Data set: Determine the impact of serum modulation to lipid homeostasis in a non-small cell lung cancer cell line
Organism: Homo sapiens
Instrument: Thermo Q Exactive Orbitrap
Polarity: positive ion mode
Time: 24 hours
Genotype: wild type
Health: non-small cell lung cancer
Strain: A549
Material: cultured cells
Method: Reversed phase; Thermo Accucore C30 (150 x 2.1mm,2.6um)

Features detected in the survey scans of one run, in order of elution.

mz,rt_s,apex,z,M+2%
500.472,1330,4.8e5,1,-
730.685,1330,2.9e5,-,-
752.620,1330,2.5e5,1,-
785.737,1331,3.8e5,1,-
512.472,1331,8.1e5,1,-
756.701,1331,5.7e5,-,-
875.752,1331,2.5e5,1,81
866.723,1331,1.8e5,1,57
983.780,1331,1.5e5,1,-
832.884,1332,1.5e5,-,-
900.704,1332,1.1e5,-,-
869.733,1332,5.9e5,1,48
843.714,1332,1.5e5,1,-
873.746,1333,2.4e5,1,-
892.739,1333,2.2e5,-,-
895.749,1334,7.5e5,1,-
1359.876,1334,1.9e5,2,-
844.739,1335,1.4e5,-,-
893.743,1335,1.3e5,-,-
633.629,1336,1.5e5,-,-
269.153,1338,1.3e5,-,-
953.795,1338,1.0e5,1,-
921.764,1338,4.9e5,-,-
918.754,1339,1.3e5,1,62
1023.811,1341,1.5e5,1,-
1396.885,1342,1.2e5,2,-
582.563,1345,2.2e5,-,-
533.527,1345,1.2e5,-,-
959.779,1345,1.2e5,1,-
845.733,1345,1.5e5,-,-
985.795,1345,1.4e5,1,-
846.736,1347,1.1e5,1,-
565.538,1347,2.7e5,-,-
753.707,1347,1.2e5,1,101
745.707,1349,3.5e5,1,-
1002.750,1349,3.3e5,1,34
1018.724,1349,1.2e5,1,-
1005.822,1349,1.1e5,1,-
271.205,1349,1.1e5,-,-
909.766,1350,2.6e5,-,-
883.749,1350,2.2e5,1,-
775.722,1350,1.1e5,-,-
975.797,1350,7.5e5,1,100
979.806,1350,6.9e5,1,64
968.770,1350,5.8e5,1,-
976.735,1350,2.4e5,1,-
795.717,1350,2.0e5,1,-
983.821,1351,2.4e5,1,32
944.769,1352,1.9e5,-,-
801.737,1352,1.3e5,1,80
741.679,1352,4.1e5,1,-
922.768,1352,3.1e5,-,-
910.769,1352,1.7e5,-,-
955.806,1353,1.2e5,1,60
612.592,1353,7.9e5,1,-
311.294,1353,1.7e5,-,-
745.631,1353,1.4e5,1,-
766.691,1353,1.2e5,1,-
740.676,1354,9.1e5,-,-
617.547,1354,1.5e5,-,-
821.733,1355,2.4e5,1,32
935.781,1355,1.4e5,-,-
879.774,1356,1.2e5,-,-
875.762,1357,1.2e5,1,-
559.557,1359,1.3e5,-,-
589.602,1361,1.8e5,-,-
903.751,1361,2.2e5,-,-
818.722,1362,1.3e5,-,-
902.747,1362,1.2e5,-,-
1004.765,1363,3.6e5,1,41
953.800,1363,3.3e5,-,-
1020.739,1363,1.2e5,1,-
975.742,1363,1.3e5,1,-
952.735,1363,1.3e5,1,-
996.800,1364,9.7e5,1,50
944.769,1364,5.5e5,1,-
900.741,1364,2.2e5,1,-
905.757,1364,2.1e5,1,70
874.931,1364,1.3e5,1,-
1001.758,1364,1.1e5,1,74
979.815,1364,9.4e5,1,78
983.828,1364,5.7e5,1,43
978.750,1364,3.9e5,1,42
904.754,1365,1.9e5,-,-
994.724,1365,1.2e5,1,-
269.069,1366,1.1e5,-,-
394.196,1366,1.1e5,-,-
540.503,1366,9.8e5,1,-
784.732,1366,6.9e5,-,-
806.667,1366,5.8e5,1,18
813.769,1366,4.1e5,1,-
500.472,1366,2.8e5,1,-
886.767,1366,1.5e5,-,-
889.779,1366,1.3e5,-,-
590.606,1366,1.1e5,-,-
806.722,1367,1.1e5,-,-
945.712,1367,1.6e5,1,-
919.696,1368,1.3e5,-,-
934.755,1368,1.3e5,-,-
851.251,1368,1.2e5,-,-
809.732,1368,1.1e5,-,-
928.735,1368,7.1e5,1,-
902.720,1368,5.8e5,1,43
885.673,1368,4.7e5,1,23
863.690,1368,4.2e5,1,25
893.760,1368,3.5e5,-,-
892.758,1368,2.9e5,-,-
925.725,1368,2.7e5,1,-
899.710,1368,2.4e5,-,-
887.742,1368,1.7e5,-,-
235.119,1368,1.3e5,-,-
881.781,1369,8.4e5,1,67
868.738,1369,5.0e5,1,-
885.795,1369,4.3e5,1,68
891.754,1369,2.4e5,-,-
944.709,1369,2.4e5,-,-
908.741,1369,2.3e5,1,98
890.751,1369,2.3e5,-,-
888.745,1369,2.0e5,-,-
889.747,1369,1.9e5,-,-
889.809,1369,1.9e5,-,-
886.739,1369,1.5e5,-,-
915.825,1369,1.4e5,-,-
911.812,1370,3.8e5,1,62
754.691,1370,2.3e5,1,-
906.733,1370,2.2e5,-,-
918.692,1370,2.0e5,-,-
876.705,1370,1.4e5,1,75
1036.261,1370,1.3e5,-,-
875.762,1370,8.8e5,1,-
844.738,1370,1.6e5,-,-
912.753,1370,1.4e5,-,-
989.817,1370,1.3e5,-,-
988.813,1370,1.0e5,-,-
900.713,1371,1.6e5,-,-
851.762,1371,1.2e5,-,-
1022.816,1371,4.3e5,1,69
848.752,1371,2.0e5,-,-
1030.781,1371,1.3e5,1,-
850.759,1371,1.0e5,-,-
987.810,1372,1.5e5,-,-
550.592,1372,1.3e5,-,-
470.259,1372,1.0e5,-,-
961.796,1372,1.3e5,-,-
1005.831,1373,3.9e5,1,106
1009.843,1373,3.0e5,1,56
602.589,1373,1.1e5,-,-
845.741,1373,1.0e5,-,-
946.785,1374,9.1e5,-,-
954.750,1374,3.2e5,1,-
1005.771,1374,1.4e5,1,62
835.749,1374,1.2e5,-,-
371.162,1374,1.0e5,-,-
796.738,1375,3.7e5,1,23
799.749,1376,1.0e5,1,-
770.723,1378,1.5e5,1,-
972.801,1378,6.2e5,-,-
980.766,1379,2.3e5,1,-
958.825,1382,1.5e5,-,-
344.225,1382,1.1e5,-,-
903.793,1383,9.9e5,1,109
870.754,1383,5.5e5,1,-
908.746,1383,1.1e5,1,-
907.806,1383,8.4e5,1,63
904.734,1383,3.7e5,1,44
930.750,1383,3.6e5,-,-
878.719,1383,1.5e5,1,-
901.724,1383,1.5e5,-,-
920.710,1383,1.4e5,1,-
910.754,1383,1.3e5,-,-
883.797,1384,4.3e5,1,70
887.811,1384,1.9e5,1,61
879.784,1385,6.5e5,1,102
877.777,1385,5.4e5,1,-
884.739,1385,1.0e5,-,-
934.785,1386,4.0e5,1,35
762.603,1386,3.5e5,-,-
942.750,1386,1.6e5,1,-
1027.842,1386,5.5e5,1,-
1024.831,1386,2.3e5,-,-
916.735,1386,1.4e5,1,-
578.511,1386,1.1e5,-,-
908.770,1387,4.6e5,1,-
921.813,1387,1.5e5,-,-
832.717,1387,1.1e5,-,-
1032.858,1387,1.0e5,-,-
827.762,1388,7.9e5,1,-
763.608,1388,1.6e5,-,-
610.595,1388,1.5e5,-,-
956.762,1388,1.3e5,-,-
998.816,1388,7.5e5,1,75
828.704,1388,2.6e5,1,50
1009.852,1388,2.4e5,1,79
917.800,1388,2.3e5,1,100
916.798,1388,1.5e5,-,-
1013.865,1388,1.3e5,-,-
838.799,1388,1.3e5,-,-
889.783,1388,1.1e5,-,-
797.733,1389,9.2e5,1,50
829.768,1389,8.9e5,1,93
801.746,1389,6.2e5,1,-
807.766,1389,5.5e5,1,78
885.765,1389,2.8e5,1,-
1007.845,1389,2.7e5,-,-
1006.781,1389,2.3e5,1,71
834.724,1389,1.4e5,-,-
369.351,1389,1.2e5,-,-
661.660,1389,1.1e5,-,-
1022.755,1389,1.1e5,-,-
803.753,1389,7.6e5,1,89
811.779,1389,3.1e5,1,79
815.793,1389,1.7e5,-,-
839.802,1389,1.7e5,-,-
856.726,1389,1.2e5,-,-
802.687,1389,1.1e5,-,-
552.497,1389,1.1e5,-,-
820.738,1390,9.2e5,1,33
794.723,1390,5.4e5,1,-
837.795,1390,2.6e5,-,-
783.756,1390,1.4e5,1,83
946.725,1390,1.3e5,-,-
981.831,1390,4.6e5,1,96
779.744,1390,1.7e5,1,110
787.770,1390,1.1e5,-,-
833.782,1391,6.0e5,1,61
985.844,1391,3.0e5,1,54
963.811,1391,2.0e5,1,-
771.717,1391,1.7e5,1,-
777.737,1391,1.5e5,1,-
939.841,1391,1.5e5,1,-
775.730,1391,1.2e5,-,-
841.808,1391,1.1e5,-,-
922.785,1392,1.1e6,-,-
931.815,1392,7.7e5,1,92
935.828,1392,5.0e5,1,55
932.757,1392,2.1e5,1,-
855.723,1392,1.6e5,-,-
773.662,1392,1.5e5,-,-
1055.795,1392,1.8e5,1,-
1054.795,1392,1.1e5,-,-
917.839,1392,1.1e5,-,-
846.754,1393,7.9e5,1,32
853.777,1393,5.0e5,1,108
857.791,1393,4.5e5,1,-
931.754,1393,2.1e5,-,-
861.803,1393,1.8e5,-,-
860.800,1393,1.5e5,-,-
825.694,1393,1.2e5,-,-
915.833,1393,1.2e5,-,-
861.764,1393,1.2e5,-,-
911.819,1393,3.5e5,1,54
854.720,1393,2.4e5,-,-
851.709,1393,1.3e5,-,-
859.797,1395,3.0e5,-,-
1033.859,1395,1.1e5,-,-
1029.848,1396,5.7e5,-,-
1010.856,1397,1.1e5,-,-
757.728,1399,1.2e5,-,-
1055.863,1402,3.5e5,-,-
989.827,1402,2.3e5,1,62
1057.870,1402,1.6e5,-,-
936.801,1402,1.4e5,-,-
913.795,1403,8.9e5,1,-
916.805,1403,1.8e5,1,64
1050.847,1403,1.5e5,1,72
910.785,1403,2.5e5,-,-
1056.867,1403,1.9e5,-,-
884.770,1403,1.4e5,-,-
975.813,1404,9.6e5,1,-
972.739,1404,5.3e5,1,40
1053.856,1404,2.9e5,1,-
1008.795,1404,1.3e5,1,93
511.490,1404,1.2e5,-,-
1034.864,1404,1.2e5,-,-
1037.874,1404,1.1e5,-,-
972.800,1404,9.7e5,1,-
1000.830,1404,4.4e5,-,-
887.780,1404,3.7e5,1,-
969.729,1404,2.1e5,1,-
982.780,1404,1.8e5,-,-
919.815,1404,1.5e5,-,-
606.543,1404,1.3e5,-,-
977.756,1404,1.2e5,-,-
778.228,1404,1.2e5,-,-
984.787,1404,1.1e5,-,-
621.599,1404,1.1e5,-,-
980.767,1404,1.0e5,-,-
953.755,1405,5.3e5,1,-
921.822,1405,1.6e5,-,-
959.836,1406,1.0e6,1,72
974.814,1406,6.3e5,-,-
934.763,1406,5.6e5,1,-
985.852,1406,3.7e5,-,-
987.857,1406,2.3e5,1,67
338.217,1406,1.8e5,-,-
908.235,1406,1.3e5,-,-
983.785,1406,1.2e5,-,-
588.353,1406,1.2e5,-,-
705.581,1406,1.1e5,-,-
867.792,1406,1.1e5,-,-
849.804,1406,1.1e5,-,-
863.779,1407,8.0e5,1,30
927.741,1407,7.3e5,1,47
936.770,1407,6.6e5,1,89
946.723,1407,6.0e5,1,52
981.838,1407,5.7e5,1,62
940.783,1407,4.1e5,1,48
702.213,1407,3.7e5,-,-
396.295,1407,2.9e5,-,-
841.777,1407,2.8e5,1,105
845.790,1407,2.8e5,1,73
943.712,1407,2.5e5,1,-
955.760,1407,2.3e5,-,-
580.527,1407,2.1e5,-,-
652.527,1407,1.5e5,-,-
836.758,1407,1.4e5,-,-
947.868,1407,1.3e5,-,-
924.269,1407,1.3e5,-,-
1100.274,1407,1.1e5,-,-
1164.284,1407,1.1e5,-,-
700.626,1407,9.8e5,1,-
941.848,1407,5.3e5,1,53
945.860,1407,1.9e5,-,-
950.739,1407,1.9e5,-,-
809.741,1407,1.6e5,-,-
821.780,1407,1.6e5,-,-
1280.348,1407,1.2e5,-,-
298.081,1407,1.2e5,-,-
301.179,1407,1.1e5,-,-
587.587,1407,1.1e5,-,-
360.362,1407,1.1e5,-,-
1058.291,1407,1.0e5,-,-
837.763,1408,9.8e5,1,38
872.769,1408,5.6e5,-,-
811.748,1408,3.2e5,-,-
860.769,1408,2.5e5,1,-
819.772,1408,1.9e5,-,-
851.251,1408,1.1e5,-,-
344.224,1408,1.0e5,-,-
969.837,1408,1.0e5,-,-
910.258,1408,1.0e5,-,-
834.753,1408,4.7e5,1,-
683.599,1408,1.8e5,-,-
962.813,1408,1.6e5,-,-
817.766,1408,1.5e5,1,-
954.789,1408,1.3e5,-,-
287.200,1408,1.1e5,-,-
588.315,1408,1.1e5,-,-
808.738,1409,3.0e5,-,-
920.710,1409,1.3e5,1,-
604.348,1409,1.1e5,-,-
540.503,1410,8.7e5,1,-
917.840,1410,7.1e5,1,54
841.800,1410,3.4e5,1,-
910.755,1410,3.1e5,1,87
556.534,1410,2.7e5,1,-
914.769,1410,2.3e5,1,91
921.853,1410,2.2e5,-,-
630.331,1410,1.6e5,-,-
688.586,1410,1.2e5,-,-
871.806,1410,1.1e5,-,-
812.764,1410,7.9e5,-,-
881.799,1410,5.4e5,1,88
834.698,1410,5.1e5,1,-
879.793,1410,4.7e5,1,-
904.735,1410,4.3e5,1,-
738.602,1410,2.2e5,1,-
880.735,1410,1.4e5,1,-
918.782,1410,1.3e5,-,-
541.290,1410,1.2e5,-,-
645.272,1410,1.2e5,-,-
901.726,1410,1.2e5,-,-
782.722,1411,6.8e5,1,17
885.812,1411,3.8e5,-,-
941.817,1411,3.6e5,1,48
889.825,1411,1.6e5,-,-
617.633,1411,1.4e5,-,-
888.822,1411,1.3e5,-,-
369.351,1411,1.2e5,-,-
760.462,1411,1.1e5,-,-
947.837,1411,1.0e5,-,-
945.831,1411,1.3e5,-,-
1031.864,1412,5.9e5,1,-
1128.814,1412,2.7e5,2,-
1034.873,1412,1.6e5,-,-
866.789,1412,1.3e5,-,-
869.799,1412,1.2e5,1,-
938.807,1412,1.1e5,-,-
1029.856,1412,5.2e5,1,-
1011.868,1415,1.7e5,1,72
1010.864,1415,1.3e5,-,-
936.801,1416,1.7e5,1,-
1008.797,1416,1.1e5,-,-
991.841,1417,1.5e5,1,85
919.817,1420,1.2e5,1,79
958.781,1421,7.8e5,1,-
1165.823,1421,2.6e5,2,-
974.755,1421,2.3e5,1,47
1035.876,1421,1.3e5,1,-
889.795,1421,3.7e5,1,-
